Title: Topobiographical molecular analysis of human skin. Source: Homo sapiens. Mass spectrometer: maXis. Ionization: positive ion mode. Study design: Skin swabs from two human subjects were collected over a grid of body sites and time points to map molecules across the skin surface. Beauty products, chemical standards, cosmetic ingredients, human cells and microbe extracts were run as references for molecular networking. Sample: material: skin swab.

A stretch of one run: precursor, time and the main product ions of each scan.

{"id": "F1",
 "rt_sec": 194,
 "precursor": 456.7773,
 "mz": [133.084,177.112,233.076,239.148,252.127,263.145,274.134,285.160,287.145,303.142,307.172,315.685,318.163,329.692,337.705,340.180,349.185,393.205,425.220,425.724,426.229,436.217,447.209,448.258,448.762,449.258,449.773,455.218],
 "i": [541,259,184,135,132,128,113,195,120,113,158,147,150,150,195,173,120,165,192,132,143,139,124,1000,508,192,143,139]}

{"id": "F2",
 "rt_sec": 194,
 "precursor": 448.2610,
 "mz": [99.041,111.043,131.070,133.085,177.111,218.111,230.110,233.075,239.144,241.133,261.130,263.149,274.136,283.175,285.162,307.173,327.202,349.174,351.701,393.211,404.230,419.221,437.236,437.735,438.238,445.751,446.253,446.758],
 "i": [127,123,142,639,315,111,160,108,127,157,130,185,117,108,231,185,108,117,117,148,133,157,1000,611,188,336,262,235]}

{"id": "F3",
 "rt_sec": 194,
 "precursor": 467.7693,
 "mz": [100.046,133.084,197.086,221.137,233.074,283.080,285.160,331.167,349.180,362.193,393.210,415.224,435.219,437.230,448.257,448.762,449.256,451.270,456.772,457.271,457.772,459.249,459.752,460.248,460.753,464.249,465.282,465.783],
 "i": [68,114,46,66,54,55,77,60,69,59,91,79,49,125,140,60,48,55,510,308,185,1000,296,72,63,51,197,169]}

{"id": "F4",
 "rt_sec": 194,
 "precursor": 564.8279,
 "mz": [133.085,195.121,239.146,261.129,287.152,305.159,349.182,360.205,393.209,418.206,437.232,459.228,481.264,503.262,542.271,545.315,545.820,546.327,553.829,554.333,554.833,556.307,556.810,557.307,557.809,562.341,562.844,564.820],
 "i": [221,56,51,50,41,119,101,48,111,46,66,49,77,41,45,103,71,46,310,215,78,545,325,129,77,306,371,1000]}

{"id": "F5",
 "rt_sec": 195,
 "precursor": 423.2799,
 "mz": [133.085,149.057,177.110,178.113,211.094,221.134,239.150,254.142,261.127,265.163,295.693,317.702,318.207,351.205,362.219,395.219,406.247,406.749,413.747,414.761,415.226,415.264,415.764,417.239,417.312,417.741,418.244,423.274],
 "i": [200,66,94,49,43,108,48,144,57,78,46,62,56,44,68,57,451,173,47,803,83,289,100,1000,54,296,67,286]}

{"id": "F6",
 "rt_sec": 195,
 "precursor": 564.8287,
 "mz": [99.042,133.086,137.058,177.112,217.103,239.147,243.122,250.147,287.142,305.156,327.200,349.183,393.205,437.234,481.260,545.317,545.817,546.312,553.828,554.331,554.831,555.333,556.307,556.808,557.307,557.810,562.342,562.845],
 "i": [90,286,117,165,162,119,91,91,101,206,93,226,271,183,154,378,202,130,607,479,111,130,1000,619,243,127,615,313]}

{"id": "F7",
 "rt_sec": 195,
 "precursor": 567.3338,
 "mz": [99.046,111.044,133.087,177.109,181.048,195.119,199.092,261.129,283.174,287.147,305.156,338.189,349.185,375.208,393.208,437.232,477.235,481.260,542.290,546.312,556.307,556.812,557.309,564.295,564.820,565.321,565.824,567.326],
 "i": [41,81,89,86,56,39,90,90,38,56,54,40,62,45,100,88,48,48,42,39,619,282,121,219,600,560,165,1000]}

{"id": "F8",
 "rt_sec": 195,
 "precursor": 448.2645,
 "mz": [133.085,155.070,175.096,177.111,188.104,195.126,197.112,217.102,241.132,242.134,254.142,263.148,285.159,307.172,307.673,329.187,426.241,428.764,435.751,437.238,437.271,437.737,439.251,439.750,440.255,445.285,445.755,448.260],
 "i": [577,88,142,322,101,95,117,99,146,113,115,293,281,180,99,151,146,155,88,313,90,140,545,354,122,133,128,1000]}

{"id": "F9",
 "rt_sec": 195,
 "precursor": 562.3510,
 "mz": [131.069,133.086,173.074,177.109,217.106,243.122,305.160,343.099,349.173,349.180,351.193,393.211,433.211,437.232,481.260,503.256,525.280,545.316,545.820,553.829,554.329,554.833,555.331,556.307,556.808,557.318,559.327,562.344],
 "i": [94,124,80,96,85,83,85,65,67,80,83,213,74,133,67,76,91,230,115,1000,502,239,111,761,596,230,74,924]}

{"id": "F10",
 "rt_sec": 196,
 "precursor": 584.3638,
 "mz": [91.045,111.043,133.085,175.098,177.113,239.143,261.130,305.153,306.155,344.133,349.182,393.216,419.220,481.257,534.304,534.794,564.273,566.852,567.318,567.834,575.841,576.343,576.847,577.338,578.319,578.822,579.327,581.338],
 "i": [76,96,276,87,113,143,169,215,78,81,227,105,90,140,78,116,81,78,230,151,1000,375,183,105,724,698,302,84]}

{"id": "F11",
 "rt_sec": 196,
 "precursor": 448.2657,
 "mz": [133.085,177.112,178.113,217.107,219.122,220.126,221.137,233.076,239.148,241.134,263.148,265.165,285.160,307.174,307.674,327.197,329.186,329.695,404.227,415.252,426.244,436.772,437.235,437.774,439.251,439.755,440.256,445.754],
 "i": [1000,579,107,111,284,107,263,109,124,319,501,167,525,450,166,146,169,120,167,127,154,197,111,140,779,301,148,130]}

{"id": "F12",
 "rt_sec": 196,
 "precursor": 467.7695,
 "mz": [99.044,111.043,121.028,133.085,177.111,221.134,274.135,287.146,296.155,305.158,307.175,347.165,349.183,393.209,419.223,435.221,437.236,448.260,448.760,456.771,457.272,457.775,459.251,459.752,460.254,463.251,465.283,465.786],
 "i": [44,49,46,110,101,48,59,47,53,74,73,71,50,90,57,54,84,291,89,765,355,228,1000,513,146,54,335,191]}

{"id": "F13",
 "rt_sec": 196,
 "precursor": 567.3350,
 "mz": [111.045,133.086,155.068,177.112,181.049,195.122,199.061,217.104,239.144,261.129,263.150,283.166,287.150,331.174,372.240,393.210,420.226,481.260,514.304,545.310,556.306,556.809,557.312,560.823,564.290,564.819,565.320,565.820],
 "i": [102,277,100,130,90,95,90,100,117,157,102,132,95,92,90,160,95,239,120,107,831,526,312,97,249,1000,626,224]}

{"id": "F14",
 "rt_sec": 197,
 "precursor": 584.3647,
 "mz": [111.041,133.085,134.085,177.110,197.083,217.100,243.119,261.133,267.161,305.156,349.186,393.208,426.241,437.234,438.235,481.262,507.275,525.294,565.285,565.318,567.332,567.829,575.843,576.345,576.847,578.321,578.821,579.316],
 "i": [61,310,69,121,100,121,72,122,61,106,115,126,67,184,83,89,69,83,59,87,208,100,850,1000,106,963,456,280]}

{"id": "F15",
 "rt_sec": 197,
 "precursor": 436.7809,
 "mz": [133.085,155.094,175.074,177.111,210.117,216.797,221.137,225.053,232.131,243.154,249.108,254.137,255.094,265.162,276.154,287.191,296.191,300.091,384.744,417.157,427.251,428.261,428.763,429.264,429.902,435.168,435.195,435.248],
 "i": [859,199,186,628,321,179,750,192,385,250,244,391,192,256,333,205,199,179,192,192,250,1000,975,211,179,211,211,218]}

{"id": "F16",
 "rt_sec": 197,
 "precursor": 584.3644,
 "mz": [111.045,133.084,155.067,173.080,199.097,261.130,287.147,305.155,331.173,349.182,393.206,415.257,419.219,437.234,481.260,525.289,545.321,565.296,567.331,567.836,575.843,576.344,576.847,577.345,578.321,578.822,579.322,584.358],
 "i": [62,186,86,79,61,96,48,81,63,58,165,44,71,132,72,55,44,59,83,90,538,539,149,59,804,388,96,1000]}

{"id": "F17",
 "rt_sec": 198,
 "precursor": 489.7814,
 "mz": [99.043,115.075,133.085,177.111,233.073,265.163,281.133,285.167,305.157,349.184,435.218,437.234,470.273,471.252,478.785,479.285,479.786,480.293,481.263,481.350,481.763,482.266,487.297,487.799,488.174,489.776],
 "i": [66,49,87,95,49,90,49,107,49,51,67,56,82,69,469,230,122,61,438,54,322,92,406,252,46,1000]}

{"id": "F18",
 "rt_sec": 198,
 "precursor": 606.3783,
 "mz": [133.085,155.066,173.072,195.122,199.093,239.143,261.131,287.143,305.160,349.182,365.133,393.207,437.234,481.263,503.253,525.291,556.312,586.800,589.343,589.833,597.856,598.357,598.859,600.334,600.834,601.339,601.845,606.369],
 "i": [271,76,93,155,79,63,63,74,150,195,90,136,206,63,99,107,60,79,85,102,555,711,224,687,378,294,79,1000]}

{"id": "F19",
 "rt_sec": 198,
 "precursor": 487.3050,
 "mz": [99.043,102.065,133.085,155.065,177.109,217.105,261.109,265.160,282.125,315.686,329.192,331.170,332.189,337.701,349.181,391.201,437.232,457.763,470.269,470.770,478.784,479.287,479.786,481.263,481.761,482.266,482.762,487.298],
 "i": [84,87,190,122,193,164,84,100,203,106,87,138,96,84,109,103,125,84,277,212,1000,756,296,810,360,135,100,769]}

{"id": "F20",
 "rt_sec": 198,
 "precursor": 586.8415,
 "mz": [111.044,133.085,137.057,177.110,195.122,217.101,244.127,283.177,287.149,305.155,349.181,393.207,437.232,545.316,547.271,567.331,567.832,568.330,569.315,575.840,576.345,576.841,578.322,578.823,579.326,584.358,584.860,586.833],
 "i": [84,318,57,134,61,61,80,71,82,86,147,121,111,68,72,83,83,103,57,266,134,209,429,262,135,431,317,1000]}

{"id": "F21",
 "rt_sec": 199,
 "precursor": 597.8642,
 "mz": [111.042,133.084,137.057,151.036,177.111,239.145,243.121,261.130,274.138,303.137,305.157,331.166,349.187,393.211,503.234,525.280,556.303,566.833,588.840,589.344,589.845,590.347,594.284,594.796,595.335,595.826,596.286,597.857],
 "i": [63,112,35,33,40,44,77,59,31,30,31,29,31,31,36,31,35,32,37,352,280,93,34,38,33,49,40,1000]}

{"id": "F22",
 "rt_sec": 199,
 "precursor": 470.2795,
 "mz": [111.043,122.064,133.085,144.076,177.112,219.123,221.138,232.131,241.137,243.118,263.148,265.161,285.160,307.175,307.678,327.198,329.187,373.206,393.210,426.251,448.257,458.788,459.245,459.287,461.264,461.766,467.300,467.758],
 "i": [256,256,1000,252,571,412,345,181,336,193,496,223,765,412,261,210,454,219,193,189,302,403,219,479,819,248,252,227]}

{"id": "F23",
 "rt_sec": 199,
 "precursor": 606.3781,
 "mz": [133.085,155.069,173.077,217.103,239.148,243.119,261.131,283.171,287.148,305.156,349.183,393.206,394.217,437.238,481.261,503.243,525.282,565.283,589.335,589.846,590.346,597.857,598.357,598.857,600.334,600.834,601.336,604.843],
 "i": [360,82,58,83,105,68,103,63,62,123,90,163,63,145,150,76,72,68,181,82,107,1000,546,230,787,349,225,56]}

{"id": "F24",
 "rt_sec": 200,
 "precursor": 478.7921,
 "mz": [100.053,102.069,111.044,129.052,131.072,133.085,177.110,221.131,229.071,243.122,252.127,285.160,296.152,307.176,318.165,318.661,337.696,349.187,351.199,373.190,391.188,393.210,435.214,437.225,470.271,470.775,471.275,477.282],
 "i": [149,120,133,128,128,285,245,165,128,157,116,161,217,173,237,141,149,128,229,116,153,116,116,173,1000,305,241,173]}

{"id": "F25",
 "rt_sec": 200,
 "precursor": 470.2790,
 "mz": [131.070,133.085,174.073,177.111,188.102,221.137,241.138,263.146,285.162,307.175,307.679,393.212,448.260,450.269,450.773,451.270,458.783,459.245,459.290,460.261,461.267,461.765,462.271,462.763,467.297,467.797,468.256,470.273],
 "i": [69,431,92,225,139,292,82,88,149,190,135,120,76,76,131,82,210,157,114,92,471,272,71,76,118,106,129,1000]}

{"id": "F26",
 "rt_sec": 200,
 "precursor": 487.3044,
 "mz": [100.053,111.044,122.066,133.085,155.070,279.157,281.127,307.175,325.214,349.187,367.196,392.192,393.209,435.216,436.214,459.240,470.273,470.771,478.784,479.240,479.285,479.789,479.920,481.261,481.760,482.263,485.240,487.298],
 "i": [101,101,76,126,91,135,76,82,76,135,94,94,157,148,79,132,223,132,1000,141,777,82,107,642,321,116,79,572]}

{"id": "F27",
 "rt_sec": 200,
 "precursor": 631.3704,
 "mz": [111.043,133.084,155.071,177.112,217.104,239.145,261.129,283.173,305.152,349.181,393.208,419.221,437.230,438.238,463.246,481.258,482.265,521.253,611.352,619.868,620.371,620.873,622.343,622.849,623.347,628.382,628.881,629.385],
 "i": [124,523,104,106,193,130,147,161,161,163,315,100,340,90,106,250,90,118,140,513,417,366,729,397,303,987,1000,346]}

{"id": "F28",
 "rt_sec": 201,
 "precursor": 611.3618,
 "mz": [99.041,133.085,177.111,195.122,199.095,217.102,221.136,243.127,261.128,283.172,287.148,305.157,349.182,371.224,393.207,426.240,437.235,448.263,481.264,589.357,590.840,600.334,600.836,601.341,608.318,608.847,609.348,609.848],
 "i": [52,136,94,59,45,66,68,46,77,53,52,66,78,39,114,39,125,48,157,43,40,449,197,100,138,1000,632,185]}

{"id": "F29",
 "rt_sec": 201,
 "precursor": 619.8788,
 "mz": [111.042,131.071,133.085,177.109,199.097,217.104,243.115,261.128,303.138,349.180,375.200,393.214,437.232,438.236,477.231,478.780,481.259,575.848,578.326,578.819,597.856,611.358,611.860,612.354,612.854,617.242,617.826,618.231],
 "i": [202,163,1000,370,152,156,156,156,136,179,230,187,276,187,171,198,420,179,136,156,171,903,673,144,264,140,140,156]}

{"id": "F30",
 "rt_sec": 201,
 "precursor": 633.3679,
 "mz": [111.043,133.085,177.110,217.104,261.131,265.161,287.144,305.157,331.177,349.180,393.208,415.194,419.229,437.234,438.236,481.260,525.291,608.309,621.367,622.348,622.849,623.351,623.855,629.881,630.328,630.860,631.361,631.861],
 "i": [46,93,84,35,53,49,46,66,39,83,118,35,44,86,41,49,56,38,41,372,275,148,62,44,300,1000,682,334]}

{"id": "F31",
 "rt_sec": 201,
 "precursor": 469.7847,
 "mz": [133.084,144.075,166.094,177.111,182.152,186.074,199.126,221.137,232.128,233.067,243.147,254.140,265.166,266.161,415.247,429.222,450.276,458.787,459.247,459.284,459.745,459.789,461.262,461.764,462.269,462.776,467.299,467.769],
 "i": [343,94,85,286,119,97,131,264,125,103,125,94,112,137,100,85,322,441,158,340,152,125,1000,258,155,103,319,134]}

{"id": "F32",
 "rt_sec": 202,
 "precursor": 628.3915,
 "mz": [111.043,131.068,133.085,134.087,177.112,199.096,243.122,261.129,287.147,305.157,349.183,350.180,375.208,393.210,437.234,438.241,481.262,521.247,525.287,611.355,611.860,619.867,620.372,620.877,622.349,622.852,623.350,628.383],
 "i": [40,44,221,44,77,35,50,58,42,72,66,36,52,82,99,35,133,40,44,104,45,540,284,103,298,196,109,1000]}

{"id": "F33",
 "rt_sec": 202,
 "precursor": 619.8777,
 "mz": [131.066,133.085,134.090,137.058,155.066,177.114,195.124,261.128,283.170,287.150,305.159,327.201,349.186,393.209,404.239,437.234,481.259,525.285,526.286,569.322,575.857,589.840,611.357,611.856,612.363,613.345,618.337,619.870],
 "i": [33,180,38,29,25,26,42,34,28,30,33,44,23,43,25,45,40,33,33,38,26,27,223,128,40,26,28,1000]}

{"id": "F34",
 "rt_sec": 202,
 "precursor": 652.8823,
 "mz": [133.085,151.096,177.112,217.104,261.130,283.178,287.146,305.159,327.199,349.182,375.203,393.208,394.207,415.258,419.221,437.234,481.258,633.366,633.863,641.880,642.386,642.882,644.357,644.863,645.357,650.396,650.896,652.873],
 "i": [140,29,74,41,67,51,35,55,38,68,35,55,35,41,32,58,60,45,37,210,97,74,109,85,46,412,386,1000]}

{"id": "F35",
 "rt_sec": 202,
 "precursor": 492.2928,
 "mz": [133.085,175.096,177.110,178.112,241.135,263.151,285.160,307.171,307.680,329.187,329.691,351.200,351.700,376.223,391.187,448.250,456.256,460.282,470.282,480.803,481.261,481.302,481.804,483.278,483.776,489.312,489.778,489.816],
 "i": [1000,197,539,181,295,420,254,337,269,399,316,207,207,176,171,197,166,249,181,295,269,601,306,575,259,259,275,461]}

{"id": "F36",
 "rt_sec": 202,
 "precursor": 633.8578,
 "mz": [111.043,133.086,137.060,177.110,221.136,239.150,261.130,287.148,305.158,349.181,371.224,393.208,437.233,438.237,481.261,521.259,525.288,569.316,589.336,608.302,622.347,622.849,623.349,623.854,630.329,630.859,631.359,631.863],
 "i": [33,143,32,69,29,38,39,34,102,58,37,93,86,61,77,28,70,29,28,29,280,208,81,39,162,1000,551,301]}

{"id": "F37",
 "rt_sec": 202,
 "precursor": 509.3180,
 "mz": [118.093,131.071,133.086,177.115,195.068,210.148,235.092,315.691,318.672,339.875,391.193,393.202,403.741,419.219,457.272,461.324,479.246,481.268,492.282,494.253,500.796,501.302,502.304,502.800,503.171,503.272,503.773,507.272],
 "i": [170,109,104,109,113,104,104,109,209,126,126,130,109,122,117,117,143,161,161,109,991,604,130,104,104,1000,270,126]}

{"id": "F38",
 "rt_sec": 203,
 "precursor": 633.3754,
 "mz": [111.044,113.056,133.086,155.069,177.110,221.140,261.129,283.172,287.144,305.155,327.199,331.173,349.183,393.210,415.252,437.234,481.259,525.286,569.310,611.352,622.347,622.848,623.347,629.369,630.329,630.858,631.360,631.862],
 "i": [43,50,220,38,103,50,72,48,38,77,54,66,76,49,55,86,85,85,65,44,386,197,83,39,227,1000,791,316]}

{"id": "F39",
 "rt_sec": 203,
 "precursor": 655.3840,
 "mz": [133.085,137.059,177.110,217.103,243.122,261.132,283.177,287.148,305.155,306.159,349.180,393.205,419.217,437.236,481.262,482.266,505.258,521.256,525.287,563.302,642.891,644.363,644.859,645.363,652.342,652.873,653.374,653.876],
 "i": [161,31,54,49,40,52,41,44,64,30,82,113,30,82,74,31,31,34,49,36,52,351,218,78,305,1000,867,365]}

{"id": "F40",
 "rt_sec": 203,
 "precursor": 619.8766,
 "mz": [111.041,133.083,177.112,217.105,220.150,239.150,240.150,243.122,301.104,349.177,375.198,376.188,393.204,419.221,437.246,449.912,468.771,481.262,483.289,518.633,525.285,569.313,609.866,611.354,611.857,612.363,618.353,619.871],
 "i": [63,136,61,50,45,44,34,44,45,44,34,44,45,41,47,37,36,83,37,36,78,44,36,199,113,40,41,1000]}

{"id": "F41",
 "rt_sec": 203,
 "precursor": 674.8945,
 "mz": [133.085,139.074,177.112,199.096,239.147,243.123,261.132,283.171,287.146,305.157,331.175,349.178,393.210,437.236,481.257,482.267,525.284,655.372,663.893,664.396,664.892,666.376,666.875,667.372,672.225,672.409,672.912,674.887],
 "i": [155,37,64,36,44,43,63,37,47,39,71,45,51,54,71,36,46,49,173,104,37,125,91,48,54,455,405,1000]}

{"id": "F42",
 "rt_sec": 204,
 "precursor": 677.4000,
 "mz": [113.058,133.085,175.095,177.111,221.134,243.122,287.152,327.198,331.176,393.208,394.208,419.228,437.231,459.289,481.261,633.364,652.340,652.853,664.890,666.372,666.874,667.372,673.404,673.909,674.355,674.883,675.386,675.886],
 "i": [52,166,55,60,58,69,49,49,85,83,51,53,95,65,55,56,48,66,60,215,196,68,48,49,240,1000,671,348]}

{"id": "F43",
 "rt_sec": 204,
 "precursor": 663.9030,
 "mz": [111.046,131.068,133.086,155.069,177.109,261.127,305.151,331.180,349.183,393.208,437.242,438.236,459.225,463.247,481.261,525.293,565.271,567.333,655.375,655.885,656.392,660.324,660.862,661.253,661.354,661.856,662.345,663.895],
 "i": [33,24,124,29,64,24,67,35,48,57,38,31,28,27,40,35,27,25,180,103,35,37,30,26,38,49,35,1000]}

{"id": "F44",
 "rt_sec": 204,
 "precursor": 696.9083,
 "mz": [113.057,133.085,155.070,175.095,177.111,199.102,239.146,261.128,305.151,349.182,351.202,393.207,419.228,437.237,481.262,482.257,525.286,655.353,655.855,674.352,677.396,685.911,686.414,686.902,688.385,688.886,694.423,694.923],
 "i": [64,248,82,62,109,56,97,81,68,87,76,141,82,114,160,90,155,77,68,61,106,298,260,197,187,118,1000,746]}

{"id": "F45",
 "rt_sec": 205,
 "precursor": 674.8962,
 "mz": [133.086,155.068,177.111,217.106,243.120,261.131,283.175,287.147,305.153,327.199,331.173,349.183,375.201,393.208,415.250,437.234,481.259,525.285,655.374,663.898,664.394,664.899,665.405,666.371,666.876,667.370,672.409,672.909],
 "i": [206,35,130,56,47,40,38,41,62,46,42,58,41,94,41,100,103,72,43,268,184,61,45,285,157,74,1000,553]}

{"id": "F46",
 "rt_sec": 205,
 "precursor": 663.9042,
 "mz": [99.042,109.029,113.060,133.085,134.087,155.067,177.110,195.124,199.092,217.106,221.135,243.122,283.176,287.147,305.156,327.205,393.203,437.234,478.784,481.256,482.252,501.297,613.337,655.383,655.885,656.385,656.885,663.897],
 "i": [28,16,25,78,18,15,36,24,21,16,16,25,22,27,29,20,22,32,18,28,18,16,23,106,67,21,20,1000]}

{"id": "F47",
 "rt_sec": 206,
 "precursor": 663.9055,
 "mz": [91.050,99.042,111.043,113.059,133.085,134.089,137.059,151.094,155.067,177.111,195.120,221.138,239.151,261.127,305.155,349.182,371.225,376.197,393.206,399.104,437.231,463.250,481.259,525.291,614.344,655.383,655.880,656.392],
 "i": [113,111,150,162,1000,147,170,119,196,325,108,119,263,124,253,116,129,111,170,116,201,193,201,142,121,575,291,178]}

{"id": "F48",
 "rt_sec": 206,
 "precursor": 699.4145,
 "mz": [133.086,177.111,217.102,243.123,261.130,287.140,305.154,331.170,349.182,393.209,419.228,437.235,481.261,525.285,569.312,593.308,609.315,613.336,653.340,686.907,688.386,688.886,695.417,696.372,696.764,696.897,697.398,697.902],
 "i": [137,60,45,32,67,44,45,29,57,88,31,91,141,54,35,34,38,34,32,36,134,65,32,196,36,1000,561,230]}

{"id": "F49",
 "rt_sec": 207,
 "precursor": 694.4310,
 "mz": [99.043,113.058,133.085,139.074,175.100,177.111,221.134,243.119,261.130,283.171,305.155,347.161,349.183,375.198,393.211,437.234,477.233,481.255,526.294,569.314,685.909,686.411,686.918,688.387,688.890,689.390,689.882,694.422],
 "i": [23,25,120,23,22,54,24,19,38,33,44,20,60,26,42,53,20,42,25,25,131,127,32,102,99,27,20,1000]}

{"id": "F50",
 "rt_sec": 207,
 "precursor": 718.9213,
 "mz": [111.044,133.085,177.111,239.143,261.134,283.177,305.156,327.204,349.180,393.210,437.231,481.262,482.256,525.287,569.313,613.338,677.360,699.408,707.916,708.425,708.917,710.395,710.909,711.399,716.434,716.854,716.938,718.912],
 "i": [37,243,79,46,33,31,47,34,64,62,93,119,62,68,60,52,37,33,148,108,37,58,101,53,719,31,342,1000]}

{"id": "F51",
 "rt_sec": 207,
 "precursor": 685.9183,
 "mz": [91.045,111.043,113.059,131.072,133.085,134.088,137.057,155.070,177.111,199.092,239.141,243.121,283.172,287.144,331.173,349.183,375.201,393.212,437.238,481.262,666.376,677.396,677.892,678.395,682.873,683.372,684.344,685.909],
 "i": [19,20,16,38,140,34,16,22,37,20,28,26,26,21,18,34,24,28,28,23,17,101,86,36,25,30,20,1000]}
